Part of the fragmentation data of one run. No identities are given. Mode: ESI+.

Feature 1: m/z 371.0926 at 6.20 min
strong (>30%): 284.9958 266.9834 299.0484 268.9646
medium (5-30%): 285.9970 286.9937 281.0386 283.0197 73.0081 267.9858 149.0182 91.0233 167.0312 300.0516 265.0023 270.9641 225.0232 303.0086 355.0605 269.9689 282.0360
weak (<5%): 250.9495 301.0460 368.4193 304.0099 169.0115 339.0269 147.0409

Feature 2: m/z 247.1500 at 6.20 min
strong (>30%): 124.0568
medium (5-30%): 148.0609 120.0509 154.0471 125.0612 107.0291 103.0206
weak (<5%): 165.0889

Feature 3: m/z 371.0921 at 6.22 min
strong (>30%): 284.9964 268.9651 299.0478 266.9841
medium (5-30%): 285.9946 73.0084 267.9855 286.9930 167.0326 283.0168 91.0215 281.0416 149.0182 250.9501 225.0242 368.4153 300.0491 265.0042 303.0065 74.0085 169.0090 269.9616
weak (<5%): 282.0364 304.0064 355.0604

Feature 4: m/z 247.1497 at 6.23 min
strong (>30%): 124.0567
medium (5-30%): 148.0594 120.0507 98.0261 154.0472 107.0266 103.0192
weak (<5%): 165.0879 70.0277

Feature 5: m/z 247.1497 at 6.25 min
strong (>30%): 124.0572
medium (5-30%): 148.0588 120.0508 154.0468 103.0203 107.0284 165.0879
weak (<5%): 149.0638 98.0253 125.0624 245.1106 70.0263 153.0388 189.0919

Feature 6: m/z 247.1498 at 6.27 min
strong (>30%): 124.0571
medium (5-30%): 120.0509 148.0608 154.0471 165.0897 107.0293 83.0230
weak (<5%): 98.0243 217.1168 70.0266 125.0598

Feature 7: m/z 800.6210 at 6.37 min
strong (>30%): 184.0507
medium (5-30%): 194.9819 185.0530 800.6207
weak (<5%): 603.5300 797.5380 124.9728 798.5347

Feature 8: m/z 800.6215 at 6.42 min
strong (>30%): 184.0508
medium (5-30%): 194.9818 185.0540 800.6172
weak (<5%): 797.5374 124.9710 798.5297

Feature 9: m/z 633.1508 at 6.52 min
strong (>30%): 633.1496
medium (5-30%): 357.0605
weak (<5%): 356.0622 355.0589 225.0285 223.0449 224.0431 301.0439 299.0471 286.9949 285.9938 300.0495 362.0137 90.9434 283.0382 343.0077 284.9951 358.0566 361.0138 227.0193 282.0428

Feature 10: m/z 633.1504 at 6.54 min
strong (>30%): 633.1500
medium (5-30%): 357.0581
weak (<5%): 356.0601 223.0444 355.0603 301.0466 284.9955 286.9952 299.0493 266.9815 225.0407 358.0582 285.9974 227.0197 224.0452 361.0136 373.0871 283.0280 372.0896 300.0506 226.0294 431.0816 303.0436 73.0087 281.0353 342.0060 359.0135 362.0170 432.0838 282.0352 343.0085 287.9948 158.9421 268.9817 363.0148 375.0713

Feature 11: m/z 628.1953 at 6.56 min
strong (>30%): 355.0608 223.0448 299.0485 284.9957 356.0607 225.0258
medium (5-30%): 359.0181 357.0580 281.0377 371.0908 266.9831 285.9961 224.0446 300.0508 360.0187 429.0808 301.0471 282.0381 341.0067 207.0119 286.9924 372.0949 167.0312 149.0180 297.0692 73.0080 303.0103 267.9862 361.0155
weak (<5%): 91.0216 430.0836 625.0375 358.0595 226.0264 283.0338 373.0788

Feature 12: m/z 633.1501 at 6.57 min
strong (>30%): 633.1505
medium (5-30%): 357.0574
weak (<5%): 355.0578 223.0441 356.0625 299.0475 225.0258 284.9956 301.0457 286.9950 358.0590 285.9958 300.0511 361.0177 268.9821 227.0216 224.0442 73.0082 359.0236 360.0190 343.0070 362.0157 372.0934 207.0135 373.0884 283.0369 167.0307 267.9856 374.0915 226.0291 302.0435 281.0401 303.0121 431.0813 149.0180 266.9858

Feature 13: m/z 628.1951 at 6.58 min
strong (>30%): 355.0604 223.0453 299.0481 284.9951 356.0613 225.0249
medium (5-30%): 357.0568 359.0203 371.0927 300.0496 266.9842 281.0378 224.0456 285.9968 360.0195 429.0835 73.0081 341.0073 207.0111 267.9847 167.0325 286.9940 149.0178 301.0461 297.0680 361.0149 226.0241 373.0741
weak (<5%): 358.0610 342.0104 91.0225 372.0929 227.0200 282.0386 625.0405 298.0704

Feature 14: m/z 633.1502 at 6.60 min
strong (>30%): 633.1498
medium (5-30%): 357.0589 355.0585 223.0446 356.0600
weak (<5%): 286.9954 299.0501 301.0460 284.9958 225.0272 300.0495 358.0591 224.0449 227.0229 373.0902 361.0186 268.9786 285.9962 149.0186 266.9840 431.0798 282.0380 341.0058 302.0484 343.0092 167.0321 359.0538 226.0279 359.0190 360.0186 283.0374 73.0092 267.9806 371.0909 281.0395 372.0909

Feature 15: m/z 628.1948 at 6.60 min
strong (>30%): 355.0591 223.0448 284.9957 299.0491 356.0609
medium (5-30%): 225.0253 359.0188 357.0576 371.0929 266.9840 281.0363 300.0488 285.9955 73.0086 301.0475 167.0304 224.0462 360.0187 149.0167 341.0064 429.0816 207.0127 625.0394 286.9945 226.0256 373.0831 297.0670 372.0944 358.0554 267.9841
weak (<5%): 282.0371 227.0224 361.0137 283.0271 303.0075 342.0062

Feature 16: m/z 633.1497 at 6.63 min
strong (>30%): 633.1510
medium (5-30%): 357.0592 356.0581 223.0480 286.9918
weak (<5%): 361.0165 285.0368 355.0623 300.0520 299.0485 73.0113 281.0395 301.0439 358.0535

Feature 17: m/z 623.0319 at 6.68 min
strong (>30%): 540.0037 623.0312 477.9854 558.0152
medium (5-30%): 393.9630 475.9889 455.9829 415.9645 413.9712 331.9422 541.0080 351.9497 289.9297 457.9783 269.9227 353.9461 290.9150 395.9606
weak (<5%): 373.9556 333.9394 291.9254 309.9407 478.9821

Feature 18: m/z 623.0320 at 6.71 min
strong (>30%): 540.0032 623.0319 477.9847 558.0146
medium (5-30%): 475.9893 393.9638 455.9823 415.9654 413.9715 331.9428 541.0076 289.9296 351.9507 353.9451
weak (<5%): 373.9564 291.9261 457.9784 125.9621 269.9226 395.9590 290.9140 333.9399 391.9642 311.9351 274.9176

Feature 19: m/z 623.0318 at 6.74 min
strong (>30%): 540.0037 623.0310 477.9845 558.0149
medium (5-30%): 393.9622 475.9890 455.9828 413.9696 331.9420 415.9656 351.9500 541.0054 289.9293 457.9785
weak (<5%): 373.9554 290.9136 269.9228 395.9574 125.9623 333.9390 287.9329 478.9821 329.9472

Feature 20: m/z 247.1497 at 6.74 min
strong (>30%): 124.0568
medium (5-30%): 148.0603 154.0465 120.0526 165.0882 107.0275 125.0587
weak (<5%): 149.0635 83.0270 98.0259 217.1148 172.0922 126.0533

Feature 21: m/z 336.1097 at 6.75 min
strong (>30%): 336.1093
medium (5-30%): 308.0789 97.0663 95.0503 121.0709 97.0305 149.1055 256.2475 107.0514 114.0601 100.0437 83.0493 135.0897 111.0846 139.0828 247.2288 93.0376 86.0236 296.3165
weak (<5%): 81.0336 167.1220 111.0481 123.0867

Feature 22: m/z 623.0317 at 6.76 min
strong (>30%): 540.0034 623.0315 558.0159 477.9851
medium (5-30%): 393.9630 475.9892 455.9827 413.9707 415.9669 331.9434 541.0047 351.9494 289.9290 457.9777
weak (<5%): 353.9455 269.9219 395.9592 287.9345 291.9247 290.9136 478.9849 329.9468 125.9621 352.9351 371.9594

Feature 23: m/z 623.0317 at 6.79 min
strong (>30%): 540.0035 623.0316 477.9845 558.0145
medium (5-30%): 393.9628 475.9885 455.9819 415.9651 413.9699 331.9427 541.0048 351.9489 289.9306 457.9778
weak (<5%): 311.9365 395.9584 353.9468 290.9149 291.9263 478.9813 247.9157 333.9385

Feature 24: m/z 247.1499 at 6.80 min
strong (>30%): 124.0573
medium (5-30%): 148.0611 120.0501 165.0881 107.0279 83.0245 154.0473
weak (<5%): 70.0276 125.0597 172.0864 98.0263 189.0917 153.0380

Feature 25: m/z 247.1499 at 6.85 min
strong (>30%): 124.0572 148.0596
medium (5-30%): 120.0508 165.0886 107.0283 154.0484 83.0247
weak (<5%): 125.0604 70.0263 121.0550 84.0274

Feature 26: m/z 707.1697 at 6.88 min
strong (>30%): 707.1699
medium (5-30%): 357.0567 355.0576 356.0609
weak (<5%): 299.0528 225.0256 361.0144 223.0451 115.0558 359.0182 373.0869 284.9955 300.0482 358.0555 301.0452 360.0209 341.0069 343.0051 224.0450 149.0195 285.9956 379.3220 372.0910 431.0759 281.0376 432.0777 371.0902 430.0823 359.0510 342.0078 73.0084 523.4727 429.0827 447.1125 227.0189 302.0435

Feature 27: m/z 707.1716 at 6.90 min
strong (>30%): 707.1701
medium (5-30%): 357.0571 355.0600
weak (<5%): 356.0598 299.0493 223.0453 361.0192 301.0479 359.0169 284.9958 358.0592 225.0395 286.9954 373.0909 360.0215 431.0847 300.0501 371.0909 285.9961 372.0936 343.0093 227.0227 283.0371 281.0389 224.0447 282.0379 341.0093 73.0082 302.0475 115.0574 226.0266 359.0542 207.0101 149.0187 266.9863 362.0163

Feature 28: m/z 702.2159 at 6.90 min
strong (>30%): 355.0592 299.0493 223.0453 359.0186 356.0600
medium (5-30%): 284.9961 357.0583 371.0915 429.0831 225.0264 281.0383 341.0084 360.0205 297.0701 430.0795 149.0185 224.0446 372.0934 266.9843 285.9982 300.0501 373.0828 361.0175 167.0334 73.0084 301.0490 431.0834 445.1150 282.0385 226.0291
weak (<5%): 343.0042 286.9935 239.0775 207.0129 358.0621 342.0093

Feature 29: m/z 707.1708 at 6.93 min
strong (>30%): 707.1703
medium (5-30%): 357.0594 356.0608 355.0605
weak (<5%): 223.0448 299.0486 225.0388 359.0185 360.0212 301.0466 300.0487 431.0831 284.9953 361.0222 358.0593 373.0901 224.0438 286.9925 266.9836 285.9978 374.0863 371.0914 115.0555 281.0367 430.0828 226.0261 429.0812 343.0046 341.0060 342.0037 372.0921 73.0085 149.0190 302.0497 167.0310 227.0235

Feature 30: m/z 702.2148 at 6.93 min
strong (>30%): 355.0606 299.0477 359.0198 223.0446 356.0605 284.9951
medium (5-30%): 371.0923 357.0571 429.0816 225.0253 341.0081 360.0191 281.0368 372.0938 301.0456 300.0481 430.0843 149.0184 266.9846 361.0196 224.0456 285.9978 167.0307 297.0685 342.0089 286.9937
weak (<5%): 282.0364 373.0782 303.0059 73.0088 446.1169 239.0780 358.0582 431.0753 226.0237 445.1129

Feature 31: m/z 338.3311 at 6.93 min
strong (>30%): 336.1084
medium (5-30%): 308.0784 338.3299 135.0901 97.0678 107.0525 69.0303
weak (<5%): 256.2492 156.1495 181.1376

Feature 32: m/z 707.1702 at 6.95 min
strong (>30%): 707.1706
medium (5-30%): 357.0568 299.0502 356.0627 361.0187 300.0522 301.0458 523.4730 355.0607 115.0554
weak (<5%): 223.0432 285.9898 360.0197 379.3221 359.0173 327.2755 286.9948 343.0056 358.0593 397.3332 431.0841 149.0214 380.3027 225.0210 225.0423 116.0417 184.0535 283.0288 224.0484 80.9113 227.0213 704.4041 341.0135 91.0239 362.0156 284.9940

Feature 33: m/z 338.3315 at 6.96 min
strong (>30%): 336.1094
medium (5-30%): 97.0678 308.0761 95.0500 338.3313 83.0487 149.1027
weak (<5%): 111.0866 121.0738

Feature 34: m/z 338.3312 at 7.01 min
strong (>30%): 336.1096
medium (5-30%): 308.0742 149.1064 79.0157 125.0695 256.2448
weak (<5%): 95.0511 338.3325

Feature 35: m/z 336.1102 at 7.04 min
strong (>30%): 336.1095
medium (5-30%): 308.0782
weak (<5%): 83.0503 135.0862 69.0299 149.1087

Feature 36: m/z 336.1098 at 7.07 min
strong (>30%): 336.1095
medium (5-30%): 308.0767 139.0819 128.0768

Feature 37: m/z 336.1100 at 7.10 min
strong (>30%): 336.1084
medium (5-30%): 308.0710 256.2463 95.0526 97.0664
weak (<5%): 165.1369 149.1044 128.0826 279.1103

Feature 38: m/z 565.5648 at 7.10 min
strong (>30%): 282.2653 310.2991
medium (5-30%): 311.3008 299.2912 327.3264 281.2804 309.3126 283.2682 312.3091 284.2787 328.3302 300.2913
weak (<5%): 563.3716

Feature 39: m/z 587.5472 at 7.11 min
strong (>30%): 587.5472
medium (5-30%): 558.0160 585.4354 437.1882
weak (<5%): 586.0419 438.2015 475.9922 413.9680 495.9962

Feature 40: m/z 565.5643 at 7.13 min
strong (>30%): 282.2655 310.2981
medium (5-30%): 309.3136 311.3002 327.3253 299.2926 283.2678 284.2798 281.2800 565.5597 300.2930
weak (<5%): 312.3126 328.3307 547.5520

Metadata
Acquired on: impact HD
Run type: pooled QC
Project: Human Skin Microbiome Isolates
